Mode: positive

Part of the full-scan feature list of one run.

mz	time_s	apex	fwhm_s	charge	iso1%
358.838	20	2.0e4	1	-	-
480.839	20	1.9e4	1	-	-
124.923	20	1.7e4	1	-	-
387.008	20	1.7e4	1	-	-
714.753	20	1.7e4	1	-	-
698.779	20	1.7e4	1	-	-
428.822	20	1.5e4	1	-	-
292.848	20	1.5e4	1	-	-
412.850	20	1.5e4	1	-	-
260.899	20	1.5e4	1	-	-
530.854	20	1.4e4	1	-	-
766.769	20	1.2e4	1	-	-
730.727	20	1.1e4	1	-	-
326.889	20	1.1e4	1	-	-
378.904	20	1.1e4	1	-	-
682.807	20	1.1e4	1	-	-
798.714	20	1.1e4	1	-	-
526.926	20	1.1e4	1	-	-
610.889	20	9.4e3	1	-	-
866.704	20	9.2e3	1	-	-
648.764	20	8.3e3	1	-	-
376.975	20	7.8e3	1	-	-
106.951	20	7.5e3	1	-	-
371.035	20	7.4e3	1	-	-
716.752	20	6.5e3	1	-	-
367.964	20	6.4e3	1	-	-
834.755	20	6.3e3	1	-	-
464.866	20	6.2e3	2	-	-
396.876	20	5.8e3	1	-	-
538.960	20	5.6e3	1	-	-
495.822	20	5.5e3	1	-	-
151.952	20	1.9e4	1	-	-
179.091	20	4.5e3	2	-	-
196.879	21	2.7e4	2	-	-
213.076	21	1.8e4	2	-	-
197.101	21	7.2e3	2	-	-
214.851	21	5.2e3	1	-	-
364.909	21	2.7e4	2	-	-
203.933	21	1.3e4	1	-	-
180.904	21	1.2e4	1	-	-
